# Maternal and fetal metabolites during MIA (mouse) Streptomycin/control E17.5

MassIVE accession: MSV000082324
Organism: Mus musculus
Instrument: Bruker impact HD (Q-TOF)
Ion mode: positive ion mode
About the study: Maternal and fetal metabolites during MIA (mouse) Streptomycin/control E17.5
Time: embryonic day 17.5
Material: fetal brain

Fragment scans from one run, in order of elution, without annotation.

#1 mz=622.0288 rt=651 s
107.0892	6
124.0923	8
233.0638	7
352.9680	6
374.9515	6
391.3077	10
393.9862	10
476.0044	14
595.1423	6
603.3294	6
618.4334	6
619.3561	46
620.3788	15
622.0308	100

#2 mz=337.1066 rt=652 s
81.0674	9
114.0932	8
125.0231	11
185.0142	11
209.0953	13
237.1505	6
258.2546	7
290.1730	7
308.8986	6
319.2461	8
335.0956	9
335.1566	5
335.2243	39
337.1061	100

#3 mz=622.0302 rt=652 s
243.9484	7
285.9507	6
317.3285	6
351.9740	8
377.3306	6
413.9825	7
475.9971	9
540.0000	7
558.0405	7
575.3770	5
617.7676	5
619.3669	34
620.3761	10
622.0282	100

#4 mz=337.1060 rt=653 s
97.1024	9
120.0438	8
195.8711	6
205.8904	5
232.1287	7
249.1396	4
254.8684	6
269.0447	9
294.2141	14
302.0901	7
337.1052	100

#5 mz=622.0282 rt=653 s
212.9922	11
217.9865	7
245.9445	6
252.9338	6
309.9510	7
331.9542	7
332.9554	9
381.3127	8
473.9852	7
539.9835	7
573.3747	10
619.3721	50
620.3781	11
622.0308	100

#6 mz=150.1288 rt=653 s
116.9721	18
128.9881	8
132.1032	26
133.0759	8
135.0923	8
150.1250	100

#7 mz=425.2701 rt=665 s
90.1019	55
129.9918	59
161.0055	45
177.0006	51
187.9291	75
189.0044	100
198.9937	61
239.2324	57
282.9751	73
331.1740	47
336.3286	51
351.1844	53
358.1874	49
388.1831	57

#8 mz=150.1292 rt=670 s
88.0757	8
150.1294	100

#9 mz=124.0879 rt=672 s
123.0577	24
123.0945	17
123.9666	6
124.0183	4
124.0598	5
124.0885	100
124.1324	2

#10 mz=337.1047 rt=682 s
115.0766	12
167.1060	11
276.8765	10
278.1798	11
297.1081	9
298.7160	8
319.1521	15
322.3163	10
335.2717	10
337.1059	100

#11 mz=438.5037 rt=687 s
124.9979	3
142.9997	3
169.0113	3
184.0785	3
186.0029	3
283.1130	3
331.1799	3
333.1564	3
353.1837	4
367.2061	7
404.7503	8
405.2791	4
406.2523	5
438.5034	100

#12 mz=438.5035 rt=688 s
156.9805	3
163.0193	6
181.0349	4
239.2354	3
244.2672	4
300.9437	3
349.1838	4
351.1933	3
367.0201	3
367.1973	9
404.7563	5
405.2513	4
419.2530	3
438.5033	100

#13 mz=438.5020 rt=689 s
151.0236	5
174.9948	4
177.0063	3
185.0331	4
189.0115	4
191.0000	8
240.1048	6
331.1811	6
367.2009	13
369.1892	4
372.2081	6
396.7600	4
422.3043	5
438.5057	100

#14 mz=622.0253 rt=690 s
175.1305	16
215.1422	10
244.1691	11
246.9159	11
310.2066	11
331.9425	16
363.2053	11
515.3182	14
540.0080	10
619.3674	93
619.4893	11
620.3707	42
620.4633	10
622.0215	100

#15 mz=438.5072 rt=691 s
185.0197	4
191.0209	3
197.1794	3
203.0216	3
349.1640	4
351.1873	3
367.2048	5
369.1953	7
370.0475	3
372.2035	4
397.2455	3
404.7557	4
416.7553	3
438.5060	100

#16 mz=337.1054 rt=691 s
115.0507	9
158.9931	7
179.1056	7
195.1209	8
203.0260	13
257.2732	9
279.1812	9
335.1964	9
337.1049	100

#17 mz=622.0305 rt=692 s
158.9734	7
231.0224	7
244.1689	18
287.9070	7
319.2169	7
338.3451	12
389.2495	8
390.1806	7
480.3323	8
516.3344	7
618.5419	7
619.3627	61
620.3741	15
622.0283	100

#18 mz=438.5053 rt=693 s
86.1000	3
87.0495	3
161.9964	3
169.0263	3
173.0056	3
187.0312	2
272.9695	3
349.1926	6
350.1984	4
367.1997	13
369.1908	6
397.7433	3
419.2473	3
438.5052	100

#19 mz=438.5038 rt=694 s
102.0902	3
123.0417	3
174.9936	7
181.0514	4
203.0070	3
315.1598	4
331.1740	5
354.4186	4
367.2018	8
368.2118	6
369.1988	5
405.2571	5
416.2554	5
438.5051	100

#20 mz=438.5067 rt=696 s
141.0210	4
167.0388	3
174.9924	7
188.0669	3
296.1497	4
313.1640	3
331.1794	3
367.2094	6
368.2025	3
369.1997	6
372.2098	3
405.2566	5
419.2537	4
438.5030	100

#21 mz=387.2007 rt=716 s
174.9903	10
178.0054	10
200.1021	5
229.9457	9
261.9302	10
279.1970	8
301.0042	7
306.9774	8
338.0723	5
342.0702	5
349.0169	4
385.1745	6
385.2595	43
387.2041	100

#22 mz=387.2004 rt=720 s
143.9874	9
219.2189	12
226.1503	9
277.2163	12
299.1689	8
312.1830	7
341.1775	7
341.2091	7
370.7363	8
385.1232	9
385.2502	29
385.2981	19
385.3461	11
387.1977	100

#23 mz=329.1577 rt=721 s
158.9629	9
182.0581	9
184.0087	10
215.9861	8
235.8958	9
244.8958	9
246.8900	8
263.8849	9
265.9007	11
282.2798	8
283.8984	13
317.6951	9
327.2517	10
329.1595	100

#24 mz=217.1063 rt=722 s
80.9479	8
121.0946	10
135.9262	14
171.0910	7
175.9464	11
176.9539	5
182.1243	8
192.9717	8
200.1291	8
217.1070	100

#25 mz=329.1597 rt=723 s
92.9829	7
148.0909	8
212.8853	7
214.8800	6
242.2856	8
258.9367	11
264.8825	11
269.9166	8
281.9005	20
283.1474	8
286.9028	10
327.0672	8
327.2400	10
329.1614	100

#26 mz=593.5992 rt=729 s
81.0710	4
141.1723	5
198.9628	6
292.1975	5
309.3291	23
310.3136	100
311.3157	33
327.3409	32
338.3535	8
567.0014	4
581.3034	4
591.3685	7
591.4355	5
593.5970	66

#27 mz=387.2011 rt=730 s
80.9485	5
149.0192	5
180.8755	5
259.9873	5
304.9881	12
339.3516	4
341.1956	15
343.1908	5
362.9926	6
385.2571	41
385.3099	13
387.2042	100

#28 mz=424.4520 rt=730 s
115.1069	2
186.2227	2
192.9220	2
200.2030	9
215.9880	2
249.1227	3
256.2689	8
292.0990	2
306.8903	3
337.1157	2
359.1450	2
395.2104	2
422.2335	2
424.4529	100

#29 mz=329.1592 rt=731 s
118.9707	18
143.0349	8
190.0205	10
230.8820	11
248.1623	9
262.9065	11
263.8921	23
264.8952	9
267.1607	9
277.8543	10
279.9058	9
283.1546	21
308.8948	14
329.1591	100

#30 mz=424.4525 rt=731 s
90.9792	1
199.0301	1
200.2029	5
201.2070	2
211.1181	2
223.1238	1
293.2265	2
326.3404	1
349.1821	1
409.3142	2
419.3265	2
422.2372	3
422.4428	2
424.4535	100

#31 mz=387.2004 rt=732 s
90.9797	5
180.0559	6
181.9758	5
183.1005	5
227.0880	5
237.1477	7
275.0741	5
284.7613	6
339.3528	14
341.2084	17
342.2057	9
365.7506	5
385.2586	48
387.2014	100

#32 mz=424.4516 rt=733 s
102.0917	2
157.8015	2
186.2238	2
195.1349	3
200.2009	2
228.2290	2
331.1668	2
380.7718	2
380.9778	3
385.3407	3
420.2626	2
422.3446	2
422.3865	2
424.4517	100

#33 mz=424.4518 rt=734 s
90.9751	2
113.0699	3
133.0907	3
170.1259	2
172.1768	5
200.2053	6
228.2330	8
277.0584	3
369.2057	2
392.7708	3
407.3103	3
407.3414	3
422.2379	3
424.4539	100

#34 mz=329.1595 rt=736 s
80.9481	13
158.9702	13
212.8818	13
230.8967	13
237.8787	18
244.8927	18
263.8914	39
264.8958	18
281.8987	33
282.9099	17
283.1542	15
283.8951	15
295.2273	15
329.1592	100

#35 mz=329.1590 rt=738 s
119.9698	9
149.0616	9
163.9092	10
190.9670	10
212.8789	11
239.1254	10
261.8913	10
263.8382	10
263.8814	10
280.9129	10
283.1550	13
286.3170	13
315.1232	10
329.1623	100

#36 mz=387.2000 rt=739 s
121.0642	3
253.1442	4
260.0820	4
303.0075	3
335.7032	6
339.3465	4
340.3555	4
341.1611	6
341.2043	4
344.2265	4
366.2875	4
385.2251	13
385.2580	26
387.1987	100

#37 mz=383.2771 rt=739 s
201.0009	11
261.1426	6
266.8917	5
295.1943	6
323.1416	7
336.2938	7
338.3359	6
339.3454	5
341.1263	6
342.7896	6
357.9207	8
381.1369	4
381.3204	8
383.2790	100

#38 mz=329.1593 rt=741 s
138.0778	10
187.1131	8
234.9077	12
246.8805	8
248.8952	6
258.8842	12
263.8977	16
281.9047	21
287.1708	8
292.2779	6
309.2184	9
327.1823	7
327.2519	10
329.1587	100

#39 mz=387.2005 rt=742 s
103.9320	7
117.0714	4
154.8804	6
156.0363	4
171.1587	5
273.1458	4
290.8799	3
296.3392	4
341.1935	8
345.1709	5
345.3215	5
383.9498	3
385.2626	72
387.2001	100

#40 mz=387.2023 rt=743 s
80.9515	4
163.9660	5
190.8999	8
255.1588	5
339.2812	5
339.3531	5
340.2479	5
352.2739	5
364.2975	6
368.2628	7
371.2154	7
385.2241	14
385.2630	43
387.2003	100

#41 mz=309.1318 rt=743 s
82.9486	9
140.0718	8
156.1380	8
241.1526	9
261.9851	18
263.1388	11
271.2781	9
284.8990	8
288.1181	9
289.1826	8
291.9946	14
306.0342	7
307.2685	11
309.1293	100

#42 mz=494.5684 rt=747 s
101.0708	3
159.0770	2
184.8860	3
190.8949	2
243.2883	3
302.8083	3
322.9944	2
323.7315	3
367.0013	2
395.3306	3
419.2173	2
489.7951	3
492.4916	4
494.5657	100

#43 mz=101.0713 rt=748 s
98.1175	8
101.0714	100

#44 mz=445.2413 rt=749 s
213.9973	7
233.9731	4
271.1343	4
302.9920	4
391.0332	6
397.9738	7
399.2404	9
403.4107	8
426.7592	4
439.9720	7
443.2743	5
443.3191	15
443.3456	20
445.2451	100

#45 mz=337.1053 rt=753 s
82.9457	7
184.8947	8
216.9250	5
229.1205	9
241.1494	5
243.9794	6
267.9962	10
270.9856	11
279.0847	4
292.2590	5
295.1673	6
335.2069	6
335.2777	6
337.1069	100

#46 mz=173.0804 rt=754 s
130.0398	6
156.0835	6
157.0578	6
173.0820	100

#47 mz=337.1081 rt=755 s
135.9884	9
149.1352	10
175.1387	5
193.0525	10
198.9694	10
222.2220	12
269.0170	8
297.0643	10
308.8589	11
321.3268	9
334.2154	8
337.1042	100

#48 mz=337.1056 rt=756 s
85.1022	7
135.0070	6
142.9987	5
155.0570	11
184.8886	8
189.0073	5
201.1425	7
202.0900	11
231.0540	7
254.9863	6
289.8834	11
292.1107	5
335.3145	5
337.1081	100

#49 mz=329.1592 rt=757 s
90.9752	6
193.1262	6
193.8784	6
212.8828	7
240.8729	6
258.8859	6
261.9011	7
263.8973	15
265.8926	8
282.2837	8
284.1674	11
285.8286	9
327.1970	11
329.1606	100

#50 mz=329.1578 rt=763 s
90.9770	10
170.2032	10
194.8672	6
210.1082	7
211.8848	7
220.1721	10
244.8814	7
263.8910	7
281.9050	16
284.8150	9
286.3107	7
286.9119	7
287.9053	7
329.1605	100

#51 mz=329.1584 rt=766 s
87.0278	10
132.9925	11
236.9061	8
240.8801	8
253.9106	13
263.8882	16
269.1370	10
272.1008	10
281.9037	21
283.1602	10
283.8997	13
308.9508	9
327.2181	10
329.1537	100

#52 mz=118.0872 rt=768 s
76.9350	10
118.0864	100

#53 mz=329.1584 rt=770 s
162.9215	11
173.7936	12
197.1030	10
204.8658	9
235.9100	10
240.8724	13
244.8921	8
245.8838	9
255.1617	8
263.8978	13
283.1490	10
286.9145	17
327.2238	8
329.1585	100

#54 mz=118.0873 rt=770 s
116.9707	24
117.9622	14
117.9819	13
118.0881	100
118.1255	10

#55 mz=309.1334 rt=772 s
174.0520	6
176.0693	7
229.0746	10
249.2608	4
259.9717	9
266.1736	6
268.9960	5
269.8615	6
307.2237	7
309.1338	100

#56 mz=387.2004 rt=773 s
188.1637	5
200.0635	5
218.9202	7
257.9627	5
271.0343	5
284.8099	5
341.1978	28
342.2106	6
343.9763	7
381.9295	6
384.7047	6
385.2195	11
385.2569	35
387.2010	100

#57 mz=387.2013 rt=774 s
80.9446	11
117.0738	5
133.9773	6
162.9917	6
199.1981	10
270.0866	7
283.1548	5
285.1690	8
344.1908	5
348.9942	9
371.2317	5
385.2548	64
385.3011	19
387.2018	100

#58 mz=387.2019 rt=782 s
162.9071	7
171.0298	6
216.9288	8
218.9231	4
321.0167	5
329.1553	3
341.1852	3
345.2244	9
353.2164	5
359.2106	8
384.7008	7
385.2576	53
385.2920	24
387.1978	100

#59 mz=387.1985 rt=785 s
90.9756	5
140.0674	3
185.8873	5
206.9883	3
216.9339	6
218.9104	5
283.1096	4
283.1517	10
305.0303	8
322.2592	3
385.1674	3
385.2419	28
385.2886	13
387.1978	100

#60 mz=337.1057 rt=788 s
135.0111	7
199.0509	9
219.0388	9
275.0834	10
283.2171	5
287.0319	8
303.2155	8
321.3257	7
332.9921	4
334.9962	5
335.1726	6
335.2193	18
335.3100	7
337.1097	100

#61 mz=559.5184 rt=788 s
115.9541	1
132.9879	1
215.0606	1
220.9624	1
226.9538	1
334.7978	1
427.1812	1
457.2916	1
515.3085	2
556.3647	1
557.3716	1
557.4099	1
557.6099	1
559.5181	100

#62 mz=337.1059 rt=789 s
99.0745	9
134.9977	13
137.0641	10
188.1203	5
217.1259	8
243.0303	5
278.2522	7
281.1776	6
317.1407	4
321.3129	3
335.1600	6
335.2225	15
335.2582	11
337.1075	100

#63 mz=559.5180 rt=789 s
87.0449	2
135.0031	1
217.0828	1
224.0356	1
226.1175	1
362.9308	1
401.2004	1
403.3911	1
457.2697	1
524.3154	1
556.3604	1
557.2148	1
557.3696	1
559.5171	100

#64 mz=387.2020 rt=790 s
80.9405	6
135.9703	5
139.1150	4
216.9240	4
218.9211	11
221.1754	4
324.0180	6
341.1864	5
342.1677	7
342.2012	9
384.9024	6
385.2531	38
385.2873	15
387.2009	100

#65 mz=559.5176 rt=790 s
116.9760	1
165.0795	1
226.1048	1
242.2655	1
248.1678	1
270.3138	1
324.8999	1
508.9200	1
513.3817	1
528.4308	1
556.3547	1
556.3953	1
557.3744	1
559.5179	100

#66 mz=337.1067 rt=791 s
135.0031	17
135.9735	11
223.1375	11
255.0594	10
266.9752	9
293.1335	6
296.0307	11
296.9988	6
335.1850	14
335.2160	20
337.1041	100

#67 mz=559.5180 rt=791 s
87.0414	1
157.1247	1
186.1640	1
304.2748	1
357.1665	1
381.0926	1
385.2662	1
427.3557	1
486.7904	1
515.3198	1
556.3686	2
556.4246	2
557.3763	1
559.5183	100

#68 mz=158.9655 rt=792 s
90.9768	100
97.1037	7
114.0692	11
115.9462	6
135.9827	8

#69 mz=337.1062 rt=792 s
80.9427	8
82.0385	7
135.1102	7
152.1021	8
162.0993	5
163.0835	7
186.9750	6
212.2074	7
270.9770	16
293.1643	5
317.0319	7
335.1895	12
335.2169	12
337.1079	100

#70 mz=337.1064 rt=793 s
80.9482	9
87.0454	7
135.0021	8
140.9740	13
151.0939	9
175.1321	7
190.8999	8
190.9985	10
226.2166	7
249.1758	9
278.2153	6
301.1729	7
335.2239	7
337.1072	100

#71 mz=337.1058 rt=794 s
135.0056	12
138.1275	6
139.1524	7
221.1542	5
272.9746	3
278.1497	5
278.2541	8
293.0511	4
319.2873	5
335.2249	4
335.2856	4
337.1056	100

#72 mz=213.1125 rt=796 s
130.0859	56
131.0870	10
170.1924	9
213.1122	100

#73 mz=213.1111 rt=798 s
90.9741	10
97.1022	8
130.0467	8
130.0863	100
131.0905	6
213.1113	77

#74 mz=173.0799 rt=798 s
133.9229	14
173.0828	100

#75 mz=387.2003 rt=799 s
80.9468	15
113.9191	8
117.9598	7
216.9232	10
260.9489	7
296.0016	7
313.8458	9
316.1661	6
341.1958	22
343.9951	12
373.9908	8
385.2584	64
385.2911	36
387.2003	100

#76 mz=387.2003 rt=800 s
80.9494	6
90.9756	13
135.0001	7
190.9043	7
193.0070	8
217.9325	8
222.0342	13
320.1866	6
341.2002	15
354.0564	6
385.1855	7
385.2548	39
385.3029	23
387.2020	100

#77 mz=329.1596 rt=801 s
115.9653	46
119.0690	62
229.8986	42
249.1492	42
260.9586	70
262.8964	36
263.8970	100
270.9851	44
271.9261	50
280.8851	44
282.8969	58
302.8448	88
327.2230	66
327.3843	38

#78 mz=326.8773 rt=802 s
90.9764	71
115.9649	38
158.9608	36
229.8979	19
246.8858	22
261.8437	28
261.8959	100
263.8911	40
271.9162	19
279.9026	28
281.9047	25
325.0854	26
325.2669	25
325.3423	29

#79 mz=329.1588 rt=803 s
90.9761	10
135.0062	13
158.9682	12
162.9066	8
190.9010	5
212.8780	8
217.8911	8
263.8887	8
281.8890	7
283.1532	7
304.9250	6
327.0760	5
327.1180	7
329.1600	100

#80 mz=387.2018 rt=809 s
87.0450	5
90.9736	5
135.0023	5
197.2357	6
216.9258	16
219.0610	6
241.1135	5
251.1656	7
322.9697	6
339.3371	5
340.9196	5
341.2006	7
385.2614	44
387.2035	100

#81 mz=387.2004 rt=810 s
80.9489	11
82.9439	6
135.0043	5
152.1187	6
162.0159	4
174.0578	5
216.9268	8
325.2263	6
341.2079	11
341.8850	5
342.7747	5
353.0223	6
385.2553	45
387.2000	100

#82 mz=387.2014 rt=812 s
109.0949	11
135.0081	7
165.0888	7
218.9483	10
283.1561	10
340.0120	9
341.1946	33
342.1566	9
363.0039	11
364.9895	7
370.9405	9
385.2580	95
385.3039	29
387.2012	100

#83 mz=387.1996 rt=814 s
82.9475	5
184.8974	7
216.9197	8
218.9223	6
260.9482	6
268.9997	6
270.9655	7
302.0066	6
304.9886	8
320.3051	7
341.2144	9
385.2617	62
385.2892	46
387.1994	100

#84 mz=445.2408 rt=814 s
90.9809	7
140.0553	6
158.9717	10
162.9588	7
281.0896	7
354.2275	8
357.1729	7
369.6776	7
398.8142	10
399.2340	23
442.9791	14
443.2448	6
443.2930	24
445.2415	100

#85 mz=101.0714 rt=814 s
100.0794	5
100.1134	16
101.0691	100
101.1082	5

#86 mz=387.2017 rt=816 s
80.9452	4
170.9855	4
181.0755	5
216.9266	10
228.8857	6
252.8849	4
305.2430	4
316.9819	4
341.1959	5
342.1810	5
343.1985	4
385.2541	60
385.2975	36
387.2029	100

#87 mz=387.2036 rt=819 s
115.9521	4
216.9254	6
217.0707	3
218.9281	4
226.9852	5
250.9860	3
273.1131	4
317.1971	4
329.0270	3
341.1940	6
371.2063	5
384.7900	3
385.2546	55
387.2004	100

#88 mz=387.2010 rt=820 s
115.9636	8
134.9957	5
216.9234	12
239.0588	5
283.1663	15
289.2197	5
290.8797	4
296.2077	7
299.1517	4
341.1996	13
349.3317	4
385.2538	33
385.2906	21
387.2027	100

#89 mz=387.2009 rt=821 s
80.9486	5
90.9781	8
156.1015	7
160.0391	9
161.0202	7
168.0574	5
302.0094	6
316.9812	5
318.9544	5
341.1982	36
342.2088	5
372.3715	7
385.2570	53
387.2014	100

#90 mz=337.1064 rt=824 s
101.0730	6
135.0055	14
171.9861	8
198.9915	8
207.0385	6
234.0806	10
280.1938	4
290.0304	5
301.1301	5
311.1337	6
335.2189	6
337.1042	100

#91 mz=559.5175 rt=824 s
80.9467	1
82.9319	2
87.0463	2
88.0750	1
90.9655	1
334.9713	2
342.7623	2
515.3170	3
556.3995	2
557.1068	1
557.3793	2
557.4879	2
557.5876	2
559.5167	100
